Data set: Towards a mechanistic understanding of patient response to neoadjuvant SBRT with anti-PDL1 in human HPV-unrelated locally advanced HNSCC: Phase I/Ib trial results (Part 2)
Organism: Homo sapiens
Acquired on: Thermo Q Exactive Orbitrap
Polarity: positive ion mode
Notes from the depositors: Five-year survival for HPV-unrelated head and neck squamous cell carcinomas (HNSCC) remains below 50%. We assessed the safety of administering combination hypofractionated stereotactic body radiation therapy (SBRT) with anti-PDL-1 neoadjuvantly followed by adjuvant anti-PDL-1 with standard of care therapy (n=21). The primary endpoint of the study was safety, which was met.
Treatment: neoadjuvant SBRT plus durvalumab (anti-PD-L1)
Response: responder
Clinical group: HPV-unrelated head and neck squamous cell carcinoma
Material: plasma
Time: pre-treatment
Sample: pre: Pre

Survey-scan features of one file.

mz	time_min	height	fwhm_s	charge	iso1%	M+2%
190.979	0.57	1.5e6	2	1	5	54
149.953	0.57	7.9e5	2	-	-	-
194.975	0.57	5.9e5	2	-	-	-
151.950	0.57	4.5e5	2	-	-	-
73.532	0.58	7.8e6	1	-	-	-
74.531	0.58	1.0e6	2	-	-	-
111.009	0.58	6.8e5	3	-	-	-
146.030	0.58	6.5e5	3	-	-	-
94.045	0.59	4.6e7	3	1	1	-
151.035	0.59	4.1e7	3	1	4	14
128.019	0.59	1.0e7	3	1	2	12
95.044	0.59	6.6e6	3	-	-	-
124.041	0.59	3.5e6	3	1	6	5
83.039	0.59	2.1e6	3	-	-	-
192.062	0.59	2.0e6	3	1	8	18
141.006	0.59	1.3e6	3	1	15	46
129.020	0.59	1.1e6	3	1	10	-
223.989	0.59	9.5e5	2	1	22	23
270.964	0.59	7.3e5	3	-	-	-
182.033	0.59	6.6e5	3	1	10	45
156.984	0.59	6.1e5	3	-	-	-
286.941	0.59	5.2e5	3	-	-	-
245.915	0.59	4.9e5	3	-	-	-
353.946	0.59	4.8e5	2	1	29	-
82.537	0.59	3.7e7	3	1	1	-
123.040	0.59	3.0e7	3	1	4	15
73.532	0.59	7.9e6	2	-	-	-
110.009	0.59	6.4e6	3	1	2	13
239.966	0.59	6.2e6	3	1	11	13
83.536	0.59	5.3e6	3	-	-	-
94.545	0.59	4.9e6	3	-	-	-
83.037	0.59	4.8e6	3	-	-	-
152.036	0.59	4.4e6	3	1	9	6
164.067	0.59	3.9e6	3	1	3	13
82.014	0.59	3.3e6	3	1	11	12
141.051	0.59	2.5e6	3	1	4	15
265.015	0.59	2.5e6	2	1	22	29
241.999	0.59	1.3e6	2	1	24	24
369.924	0.59	1.2e6	3	1	22	-
169.046	0.59	9.5e5	3	1	10	14
114.558	0.59	7.6e5	2	-	-	-
91.542	0.59	6.1e5	3	-	-	-
95.545	0.59	5.9e5	3	-	-	-
198.939	0.59	5.4e5	3	-	-	-
103.032	0.59	5.2e5	4	-	-	-
280.993	0.60	4.6e6	3	1	15	16
100.024	0.60	4.5e6	3	1	13	14
94.547	0.60	2.4e6	3	-	-	-
257.977	0.60	2.2e6	3	1	13	15
185.023	0.60	1.2e6	4	1	6	-
102.533	0.60	1.1e6	4	-	-	-
216.950	0.60	1.1e6	3	-	-	-
74.032	0.60	9.9e5	2	-	-	-
91.024	0.60	7.9e5	3	-	-	-
118.035	0.60	6.4e5	3	1	15	18
71.029	0.60	5.8e5	3	-	-	-
180.044	0.60	5.0e5	4	-	-	-
147.516	0.60	4.9e5	3	-	-	-
90.526	0.60	8.3e7	3	1	0	2
167.013	0.60	6.3e7	3	1	5	1
125.986	0.60	6.0e7	3	1	3	1
81.520	0.60	4.0e7	3	-	-	-
143.997	0.60	1.9e7	3	1	3	1
97.991	0.60	1.5e7	3	1	2	-
139.018	0.60	1.4e7	4	1	4	-
70.013	0.60	1.4e7	3	-	-	-
79.018	0.60	1.2e7	3	-	-	-
255.944	0.60	1.0e7	3	1	4	2
102.535	0.60	6.5e6	4	-	-	-
84.960	0.60	5.7e6	3	-	-	-
91.027	0.60	5.1e6	4	-	-	-
296.970	0.60	4.0e6	3	1	6	3
208.039	0.60	3.7e6	3	1	9	-
102.970	0.60	3.2e6	3	-	-	-
82.022	0.60	2.3e6	3	-	-	-
232.928	0.60	2.2e6	3	-	-	-
116.002	0.60	2.2e6	4	-	-	-
214.917	0.60	2.0e6	3	-	-	-
120.981	0.60	1.6e6	3	-	-	-
171.005	0.60	1.2e6	3	1	5	-
273.954	0.60	1.2e6	3	1	8	-
385.901	0.60	1.1e6	3	-	-	-
129.979	0.60	1.1e6	3	-	-	-
83.517	0.60	7.1e5	3	-	-	-
70.514	0.60	5.6e5	3	-	-	-
91.524	0.60	5.4e5	3	-	-	-
79.519	0.60	4.7e5	4	-	-	-
250.938	0.60	4.6e5	3	-	-	-
82.019	0.60	4.5e5	3	-	-	-
102.034	0.61	7.8e7	4	1	0	2
130.086	0.61	1.9e6	3	-	-	-
133.097	0.61	7.0e5	3	-	-	-
266.927	0.61	6.7e5	2	-	-	-
162.007	0.61	5.1e5	4	-	-	-
111.039	0.61	1.5e7	4	-	-	-
99.531	0.61	1.1e7	4	-	-	-
122.547	0.61	8.4e6	3	-	-	-
147.113	0.61	4.5e6	3	1	6	-
152.947	0.61	2.6e6	2	-	-	-
350.892	0.61	2.6e6	2	1	6	-
156.077	0.61	2.3e6	3	1	6	-
282.904	0.61	2.2e6	2	1	5	-
418.879	0.61	2.0e6	2	-	-	-
88.023	0.61	1.7e6	4	-	-	-
486.866	0.61	1.4e6	1	-	-	-
334.914	0.61	1.3e6	1	1	15	-
323.931	0.61	1.1e6	1	-	-	-
111.541	0.61	1.0e6	4	-	-	-
402.902	0.61	1.0e6	2	-	-	-
470.889	0.61	7.7e5	1	-	-	-
307.953	0.61	7.0e5	2	-	-	-
538.876	0.61	6.2e5	1	-	-	-
100.033	0.61	6.2e5	4	-	-	-
288.921	0.62	1.1e7	2	1	4	2
220.934	0.62	9.2e6	2	1	3	-
272.944	0.62	2.4e6	2	1	13	12
193.974	0.62	2.3e6	2	-	-	-
204.957	0.62	1.4e6	2	1	10	15
340.931	0.62	1.1e6	2	1	18	18
554.854	0.62	9.3e5	2	-	-	-
622.842	0.62	8.1e5	2	-	-	-
170.958	0.62	6.6e5	2	-	-	-
690.829	0.62	6.3e5	2	-	-	-
356.909	0.62	4.8e6	2	-	-	-
424.896	0.62	4.6e6	2	1	7	-
492.883	0.62	3.3e6	2	1	7	-
560.871	0.62	2.5e6	2	1	9	-
628.858	0.62	2.2e6	2	-	-	-
185.115	0.62	2.2e6	4	1	10	-
696.846	0.62	1.7e6	2	-	-	-
764.833	0.62	1.3e6	2	-	-	-
408.919	0.62	1.2e6	2	1	15	-
832.821	0.62	9.9e5	2	-	-	-
900.808	0.62	7.2e5	2	-	-	-
476.906	0.62	6.4e5	2	1	23	-
544.893	0.62	5.4e5	2	-	-	-
135.003	0.63	8.0e5	4	-	-	-
106.950	0.63	6.8e5	1	-	-	-
270.977	0.63	6.0e5	3	-	-	-
665.861	0.63	5.2e5	1	-	-	-
733.848	0.63	4.8e5	2	-	-	-
631.867	0.63	4.6e5	2	-	-	-
699.854	0.63	4.5e5	2	-	-	-
169.095	0.63	7.1e5	3	-	-	-
327.051	0.63	6.6e5	2	-	-	-
177.061	0.63	4.9e5	3	-	-	-
362.926	0.64	2.1e7	2	1	5	2
430.913	0.64	2.0e7	2	1	6	2
498.900	0.64	1.3e7	2	1	8	3
175.119	0.64	1.3e7	2	1	6	-
566.888	0.64	9.6e6	2	1	9	3
634.875	0.64	8.4e6	2	1	10	3
702.863	0.64	7.9e6	2	1	10	4
770.850	0.64	5.6e6	2	1	10	4
838.837	0.64	4.3e6	2	1	13	-
906.825	0.64	2.3e6	2	1	13	-
191.076	0.64	1.6e6	3	1	6	-
668.869	0.64	1.4e6	2	-	-	-
736.856	0.64	1.3e6	2	-	-	-
600.881	0.64	1.1e6	2	-	-	-
974.813	0.64	1.0e6	1	-	-	-
161.128	0.64	9.8e5	3	-	-	-
514.874	0.64	9.7e5	2	-	-	-
804.844	0.64	9.1e5	1	-	-	-
200.040	0.64	7.1e5	3	-	-	-
872.831	0.64	6.4e5	1	-	-	-
650.849	0.64	6.0e5	2	-	-	-
718.836	0.64	5.9e5	1	-	-	-
178.059	0.64	5.6e5	3	-	-	-
744.843	0.64	4.7e5	1	-	-	-
226.951	0.65	1.1e8	2	1	3	1
90.977	0.65	6.8e7	3	1	1	-
158.964	0.65	3.1e7	2	1	2	1
294.938	0.65	9.8e6	2	1	4	1
242.925	0.65	7.8e6	2	1	3	7
197.101	0.65	2.6e6	2	1	5	-
219.083	0.65	2.4e6	2	-	-	-
378.900	0.65	1.6e6	2	-	-	-
446.887	0.65	1.6e6	2	-	-	-
106.950	0.65	1.1e6	1	-	-	-
310.912	0.65	1.0e6	2	-	-	-
132.003	0.65	9.7e5	2	-	-	-
582.862	0.65	8.1e5	2	-	-	-
300.904	0.65	6.8e5	1	-	-	-
697.848	0.65	5.7e5	1	1	40	-
663.855	0.65	5.5e5	1	-	-	-
189.160	0.65	5.5e5	3	-	-	-
629.861	0.65	4.7e5	2	1	51	-
731.842	0.65	4.7e5	1	-	-	-
216.923	0.65	3.6e7	1	-	-	-
218.920	0.65	1.1e7	1	-	-	-
352.897	0.65	1.1e7	1	-	-	-
420.884	0.65	9.3e6	1	-	-	-
488.872	0.65	6.1e6	1	-	-	-
556.859	0.65	4.5e6	1	1	10	-
284.910	0.65	3.5e6	1	-	-	-
624.846	0.65	3.5e6	1	1	12	30
232.896	0.65	3.2e6	1	-	-	-
354.894	0.65	3.0e6	1	-	-	-
692.834	0.65	2.8e6	1	-	-	-
760.821	0.65	1.9e6	1	-	-	-
828.809	0.65	1.2e6	1	-	-	-
694.831	0.65	9.8e5	1	-	-	-
232.917	0.65	6.8e5	2	-	-	-
301.141	0.65	6.0e5	4	-	-	-
148.935	0.66	2.0e6	1	-	-	-
134.019	0.66	1.5e6	2	-	-	-
150.932	0.66	6.0e5	1	-	-	-
104.107	0.66	3.3e7	1	1	5	-
80.948	0.66	2.5e7	2	-	-	-
82.945	0.66	8.7e6	2	-	-	-
191.040	0.66	7.8e6	2	1	5	-
136.048	0.66	6.0e6	1	-	-	-
206.894	0.66	5.9e6	1	-	-	-
140.068	0.66	4.1e6	1	-	-	-
208.891	0.66	3.8e6	1	-	-	-
219.026	0.66	3.5e6	2	1	6	6
225.034	0.66	2.8e6	1	-	-	-
264.852	0.66	2.6e6	1	-	-	-
266.849	0.66	2.3e6	1	-	-	-
96.922	0.66	1.8e6	2	-	-	-
324.808	0.66	1.2e6	1	-	-	-
150.014	0.66	1.0e6	2	-	-	-
328.998	0.66	7.4e5	1	-	-	-
177.025	0.66	5.6e5	2	-	-	-
98.919	0.66	4.8e5	2	-	-	-
162.112	0.67	1.5e8	1	1	7	-
203.052	0.67	9.0e7	2	1	6	1
114.066	0.67	2.5e7	2	1	4	-
90.055	0.67	1.2e7	1	1	3	-
147.076	0.67	1.2e7	2	1	5	-
383.115	0.67	1.0e7	2	-	-	-
130.050	0.67	7.9e6	2	1	5	-
256.820	0.67	6.2e6	1	-	-	-
254.823	0.67	5.2e6	1	-	-	-
169.058	0.67	4.5e6	2	1	5	-
138.906	0.67	4.3e6	2	-	-	-
196.865	0.67	4.3e6	1	-	-	-
198.862	0.67	4.2e6	2	-	-	-
244.079	0.67	3.9e6	2	1	8	-
120.065	0.67	3.9e6	1	-	-	-
258.817	0.67	3.0e6	1	-	-	-
140.903	0.67	2.6e6	2	-	-	-
148.060	0.67	2.4e6	2	-	-	-
314.779	0.67	2.2e6	1	-	-	-
164.029	0.67	2.1e6	2	-	-	-
316.776	0.67	1.4e6	1	-	-	-
312.782	0.67	1.3e6	1	-	-	-
200.859	0.67	1.2e6	1	-	-	-
76.039	0.67	8.9e5	4	-	-	-
76.076	0.67	8.8e5	1	-	-	-
248.998	0.67	8.4e5	2	-	-	-
192.024	0.67	8.4e5	1	-	-	-
106.050	0.67	7.3e5	3	-	-	-
169.986	0.67	7.2e5	2	-	-	-
306.957	0.67	6.9e5	1	-	-	-
198.085	0.67	6.6e5	1	-	-	-
102.055	0.67	6.5e5	2	-	-	-
84.044	0.67	6.4e5	3	-	-	-
214.006	0.67	6.3e5	1	-	-	-
176.103	0.67	6.2e5	2	-	-	-
151.048	0.67	5.3e5	2	-	-	-
148.004	0.67	4.4e5	2	-	-	-
132.077	0.67	1.2e7	2	1	4	-
129.066	0.67	7.3e6	1	-	-	-
74.060	0.67	6.9e6	2	1	3	-
318.969	0.67	4.4e6	1	-	-	-
119.089	0.67	4.3e6	3	1	6	-
164.930	0.67	4.2e6	3	-	-	-
261.011	0.67	4.0e6	1	-	-	-
320.966	0.67	2.9e6	1	-	-	-
142.948	0.67	2.6e6	2	-	-	-
74.096	0.67	2.1e6	1	-	-	-
494.842	0.67	1.8e6	1	-	-	-
146.081	0.67	1.6e6	1	-	-	-
94.065	0.67	1.5e6	1	-	-	-
323.011	0.67	1.3e6	1	-	-	-
198.097	0.67	8.7e5	1	-	-	-
436.883	0.67	5.7e5	1	-	-	-
280.847	0.67	5.4e5	1	-	-	-
138.055	0.68	1.2e7	1	1	6	-
145.047	0.68	9.0e6	1	-	-	-
146.117	0.68	3.6e6	1	1	6	-
122.027	0.68	6.9e5	2	-	-	-
87.044	0.68	4.6e5	2	-	-	-
116.070	0.68	7.4e7	1	1	5	-
236.998	0.68	5.3e7	1	1	6	-
144.102	0.68	1.9e7	2	1	7	-
70.065	0.68	3.7e6	1	-	-	-
121.072	0.68	1.5e6	1	-	-	-
277.089	0.68	1.4e6	1	-	-	-
102.066	0.68	1.1e6	2	-	-	-
229.118	0.68	4.9e5	1	-	-	-
215.016	0.69	5.5e8	1	1	7	1
86.096	0.69	1.3e8	2	1	6	-
118.086	0.69	7.6e7	3	-	-	-
210.061	0.69	3.7e7	1	1	6	1
407.042	0.69	3.2e7	1	1	12	3
204.123	0.69	2.4e7	1	1	9	-
182.081	0.69	2.0e7	1	1	10	-
129.018	0.69	9.4e6	1	1	5	-
193.034	0.69	8.0e6	1	1	6	-
150.058	0.69	7.8e6	1	1	6	4
230.990	0.69	7.2e6	1	1	5	-
169.035	0.69	7.1e6	1	1	5	-
147.029	0.69	6.5e6	1	1	6	-
136.076	0.69	5.9e6	1	1	8	-
175.024	0.69	5.9e6	1	1	6	-
165.055	0.69	5.1e6	1	1	9	-
137.046	0.69	4.2e6	1	-	-	-
160.133	0.69	3.7e6	1	-	-	-
139.003	0.69	3.7e6	1	1	7	-
256.042	0.69	3.6e6	1	-	-	-
218.138	0.69	2.5e6	1	-	-	-
229.155	0.69	2.4e6	1	-	-	-
130.086	0.69	2.1e6	2	-	-	-
133.032	0.69	1.7e6	1	-	-	-
157.013	0.69	1.7e6	1	-	-	-
102.128	0.69	1.6e6	1	-	-	-
310.113	0.69	1.6e6	1	-	-	-
123.044	0.69	1.6e6	1	-	-	-
727.835	0.69	8.2e5	1	-	-	-
119.049	0.69	7.3e5	1	-	-	-
192.069	0.69	6.5e5	1	-	-	-
186.113	0.69	6.3e5	1	-	-	-
440.980	0.69	5.8e5	1	-	-	-
163.053	0.69	5.5e5	1	-	-	-
212.008	0.69	5.5e5	1	-	-	-
104.053	0.69	5.2e5	1	-	-	-
254.123	0.69	5.0e5	1	-	-	-
158.117	0.69	4.7e5	1	-	-	-
232.154	0.69	4.6e5	1	-	-	-
409.018	0.69	4.5e5	1	-	-	-
132.102	0.69	7.2e7	1	1	6	-
699.865	0.69	2.5e7	1	1	17	-
72.081	0.69	1.9e7	2	1	4	-
828.785	0.69	1.7e7	2	1	20	4
731.855	0.69	1.3e7	1	1	17	3
745.871	0.69	1.2e7	2	1	20	3
166.086	0.69	9.7e6	2	1	8	-
729.839	0.69	6.3e6	1	1	21	-
120.081	0.69	5.2e6	2	1	8	-
144.982	0.69	4.1e6	1	-	-	-
98.984	0.69	3.4e6	3	-	-	-
795.850	0.69	3.2e6	1	-	-	-
674.808	0.69	3.0e6	4	1	14	-
188.070	0.69	2.0e6	2	1	19	-
205.097	0.69	1.8e6	2	-	-	-
146.980	0.69	1.8e6	1	-	-	-
850.767	0.69	1.6e6	1	-	-	-
763.827	0.69	1.6e6	1	1	17	-
441.977	0.69	6.7e5	1	-	-	-
437.972	0.69	5.5e5	1	-	-	-
673.849	0.69	5.0e5	2	-	-	-
146.027	0.69	4.7e5	1	-	-	-
636.758	0.70	4.7e7	3	1	12	2
760.845	0.70	2.1e6	2	-	-	-
779.855	0.70	2.1e6	2	1	19	-
652.732	0.70	1.9e6	3	-	-	-
703.824	0.70	1.1e6	2	1	14	-
806.803	0.70	9.2e5	1	-	-	-
712.753	0.70	8.0e5	2	-	-	-
818.865	0.70	6.0e5	2	1	28	-
733.833	0.70	5.3e5	2	1	24	-
614.776	0.71	6.9e7	4	1	12	1
360.967	0.71	5.8e7	4	1	13	1
233.055	0.71	9.7e6	4	1	11	-
674.833	0.71	6.3e6	4	1	16	2
647.805	0.71	3.9e6	4	1	14	-
170.096	0.71	8.5e5	75	-	-	-
655.802	0.71	7.1e5	4	1	17	-
646.802	0.74	2.8e7	4	-	-	-
318.957	0.74	3.0e6	4	1	8	-
192.053	0.74	1.4e6	4	-	-	-
272.951	0.74	5.6e5	3	-	-	-
631.802	0.76	1.7e8	7	1	12	1
84.081	0.76	1.4e7	36	1	6	-
828.785	0.79	4.3e6	4	1	19	4
236.998	0.79	1.3e6	4	1	8	-
150.058	0.79	7.0e5	2	-	-	-
146.027	0.79	5.1e5	5	-	-	-
850.767	0.79	4.7e5	3	1	16	-
215.016	0.80	2.5e7	5	1	7	1
429.025	0.80	4.6e5	4	1	12	-
88.076	0.81	8.3e5	6	1	6	-
76.076	0.81	5.1e5	5	-	-	-
182.029	0.82	7.2e5	4	1	5	8
169.036	0.86	5.0e5	2	-	-	-
204.123	0.86	5.0e5	2	-	-	-
407.043	0.87	1.4e6	2	1	12	4
150.058	0.87	1.0e6	2	-	-	-
137.046	0.87	6.5e5	2	-	-	-
763.827	0.87	5.0e5	2	1	21	-
210.061	0.88	3.9e7	2	1	7	1
193.034	0.88	8.5e6	2	1	7	1
659.834	0.88	6.4e6	4	1	15	2
175.024	0.88	5.8e6	2	1	6	1
129.018	0.88	5.6e6	3	1	6	1
147.029	0.88	5.2e6	2	1	6	1
139.003	0.88	3.6e6	2	1	6	-
